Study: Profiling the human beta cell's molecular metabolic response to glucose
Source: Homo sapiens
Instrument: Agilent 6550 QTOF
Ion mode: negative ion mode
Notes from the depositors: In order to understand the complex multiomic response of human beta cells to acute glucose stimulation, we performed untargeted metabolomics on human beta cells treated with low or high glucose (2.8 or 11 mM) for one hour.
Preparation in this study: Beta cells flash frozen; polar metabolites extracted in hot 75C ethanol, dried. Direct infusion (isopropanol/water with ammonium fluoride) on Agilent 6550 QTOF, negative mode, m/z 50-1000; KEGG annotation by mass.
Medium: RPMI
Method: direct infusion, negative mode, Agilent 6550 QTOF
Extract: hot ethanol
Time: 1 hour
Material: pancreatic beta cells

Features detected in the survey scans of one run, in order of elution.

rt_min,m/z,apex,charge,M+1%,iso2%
0.40,297.242,8.2e3,-,-,-
0.40,344.978,7.8e3,-,-,-
0.40,151.040,6.0e3,-,-,-
0.40,160.975,4.6e3,-,-,-
0.40,86.007,4.4e3,-,-,-
0.40,347.202,3.2e3,-,-,-
0.40,449.014,2.6e3,-,-,-
0.40,95.024,2.3e3,-,-,-
0.41,97.975,1.4e4,-,-,-
0.41,223.028,1.3e4,-,-,-
0.41,241.055,8.5e3,-,-,-
0.41,149.097,4.4e3,-,-,-
0.41,200.892,4.3e3,-,-,-
0.41,151.076,3.4e3,-,-,-
0.41,199.133,3.1e3,-,-,-
0.41,94.995,2.8e3,-,-,-
0.41,250.146,2.7e3,-,-,-
0.42,239.059,6.9e3,-,-,-
0.42,138.964,6.9e3,-,-,-
0.42,244.985,5.8e3,-,-,-
0.42,371.155,4.3e3,-,-,-
0.42,331.982,3.3e3,-,-,-
0.42,283.980,2.8e3,-,-,-
0.42,321.225,2.6e3,-,-,-
0.42,638.951,2.4e3,-,-,-
0.42,367.357,2.3e3,-,-,-
0.43,377.306,5.5e3,-,-,-
0.43,281.985,2.8e3,-,-,-
0.43,311.221,2.2e3,-,-,-
0.43,231.989,2.2e3,-,-,-
0.43,221.999,2.1e3,-,-,-
0.43,192.008,1.9e3,-,-,-
0.44,185.076,8.1e3,-,-,-
0.44,193.004,3.2e3,-,-,-
0.44,107.050,2.8e3,-,-,-
0.44,98.024,2.4e3,-,-,-
0.46,149.979,1.3e4,-,-,-
0.46,223.000,5.6e3,-,-,-
0.46,319.171,4.1e3,-,-,-
0.46,131.071,3.5e3,-,-,-
0.46,172.142,2.4e3,-,-,-
0.46,308.260,2.2e3,-,-,-
0.46,263.004,2.1e3,-,-,-
0.46,229.143,1.8e3,-,-,-
0.46,297.277,1.7e3,-,-,-
0.47,192.082,7.0e3,-,-,-
0.47,185.118,4.4e3,-,-,-
0.47,126.904,2.5e3,-,-,-
0.47,182.007,2.4e3,-,-,-
0.47,125.060,2.0e3,-,-,-
0.47,298.247,1.9e3,-,-,-
0.48,226.013,1.3e4,-,-,-
0.48,65.001,7.5e3,-,-,-
0.48,246.019,6.6e3,-,-,-
0.48,212.074,4.6e3,-,-,-
0.48,148.982,4.1e3,-,-,-
0.48,187.061,3.0e3,-,-,-
0.48,149.060,2.2e3,-,-,-
0.48,225.185,2.0e3,-,-,-
0.48,254.219,2.0e3,-,-,-
0.49,101.967,1.3e4,-,-,-
0.49,307.212,5.7e3,-,-,-
0.49,129.055,4.6e3,-,-,-
0.49,215.982,4.2e3,-,-,-
0.49,169.985,2.6e3,-,-,-
0.49,187.133,2.6e3,-,-,-
0.49,168.031,2.5e3,-,-,-
0.49,358.932,2.4e3,-,-,-
0.49,245.024,2.4e3,-,-,-
0.49,108.045,2.2e3,-,-,-
0.49,399.188,2.0e3,-,-,-
0.49,91.021,2.0e3,-,-,-
0.50,453.948,9.8e3,-,-,-
0.50,157.087,6.6e3,-,-,-
0.50,172.997,6.3e3,-,-,-
0.50,293.197,6.2e3,-,-,-
0.50,141.020,6.2e3,-,-,-
0.50,261.149,4.2e3,-,-,-
0.50,158.126,3.1e3,-,-,-
0.50,150.999,3.0e3,-,-,-
0.50,261.979,2.8e3,-,-,-
0.50,200.005,2.3e3,-,-,-
0.50,165.055,1.7e3,-,-,-
0.52,299.034,1.4e4,-,-,-
0.52,259.983,8.5e3,-,-,-
0.52,111.005,4.4e3,-,-,-
0.52,172.002,3.2e3,-,-,-
0.52,183.102,2.5e3,-,-,-
0.52,156.942,2.3e3,-,-,-
0.52,325.033,2.3e3,-,-,-
0.52,68.995,2.0e3,-,-,-
0.53,115.076,1.2e4,-,-,-
0.53,320.233,9.0e3,-,-,-
0.53,349.275,4.7e3,-,-,-
0.58,634.716,1.4e4,-,-,-
0.58,919.329,1.3e4,-,-,-
0.59,550.706,1.4e4,-,-,-
0.59,549.709,1.3e4,-,-,-
0.60,574.662,1.5e4,-,-,-
0.60,920.511,1.3e4,-,-,-
0.60,508.752,1.3e4,-,-,-
0.61,587.672,1.5e4,-,-,-
0.61,382.789,1.4e4,-,-,-
0.61,508.685,1.4e4,-,-,-
0.61,222.887,1.4e4,-,-,-
0.64,572.765,1.3e4,-,-,-
0.65,782.706,1.5e4,-,-,-
0.65,570.768,1.4e4,-,-,-
0.65,306.863,1.3e4,-,-,-
0.65,796.679,1.2e4,-,-,-
0.66,766.734,1.4e4,-,-,-
0.66,1008.616,1.4e4,-,-,-
0.66,600.780,1.4e4,-,-,-
0.66,708.776,1.4e4,-,-,-
0.66,132.868,1.3e4,-,-,-
0.66,850.711,1.3e4,-,-,-
0.66,764.517,1.2e4,-,-,-
0.66,990.648,1.1e4,-,-,-
0.66,928.540,1.1e4,-,-,-
0.67,170.833,1.3e4,-,-,-
0.67,788.541,1.2e4,-,-,-
0.67,102.056,1.1e4,-,-,-
0.67,489.019,1.1e4,-,-,-
0.67,265.108,1.1e4,-,-,-
0.67,816.773,9.9e3,-,-,-
0.67,385.167,8.7e3,-,-,-
0.68,447.031,1.5e4,-,-,-
0.68,214.048,1.5e4,-,-,-
0.68,390.873,1.3e4,-,-,-
0.68,536.503,1.2e4,-,-,-
0.68,800.568,1.1e4,-,-,-
0.68,432.862,1.0e4,-,-,-
0.68,240.091,1.0e4,-,-,-
0.68,257.057,1.0e4,-,-,-
0.68,301.061,9.2e3,-,-,-
0.68,882.555,8.1e3,-,-,-
0.68,316.165,7.8e3,-,-,-
0.70,306.898,1.4e4,-,-,-
0.70,838.551,1.3e4,-,-,-
0.70,348.886,1.3e4,-,-,-
0.70,168.028,1.3e4,-,-,-
0.70,264.910,1.3e4,-,-,-
0.70,405.922,1.1e4,-,-,-
0.70,473.927,1.0e4,-,-,-
0.70,828.589,1.0e4,-,-,-
0.70,321.945,9.9e3,-,-,-
0.70,866.582,9.8e3,-,-,-
0.70,447.910,9.2e3,-,-,-
0.70,565.346,8.1e3,-,-,-
0.70,363.934,8.0e3,-,-,-
0.70,134.047,7.7e3,-,-,-
0.70,95.952,7.6e3,-,-,-
0.70,160.931,7.4e3,-,-,-
0.70,489.898,6.8e3,-,-,-
0.71,814.553,9.0e3,-,-,-
0.71,237.969,8.5e3,-,-,-
0.71,448.002,5.8e3,-,-,-
0.72,305.975,1.4e4,-,-,-
0.72,460.259,8.6e3,-,-,-
0.72,540.051,6.7e3,-,-,-
0.72,801.564,5.3e3,-,-,-
0.72,606.072,4.9e3,-,-,-
0.72,738.506,4.8e3,-,-,-
0.73,426.020,9.9e3,-,-,-
0.73,652.434,7.7e3,-,-,-
0.73,850.609,7.1e3,-,-,-
0.73,923.363,5.6e3,-,-,-
0.74,666.450,6.4e3,-,-,-
0.74,680.466,4.9e3,-,-,-
0.76,1005.496,3.8e3,-,-,-
0.77,753.618,3.2e3,-,-,-
0.77,417.043,3.1e3,-,-,-
0.80,321.228,2.8e3,-,-,-
0.85,538.957,2.2e3,-,-,-
0.85,201.149,2.0e3,-,-,-
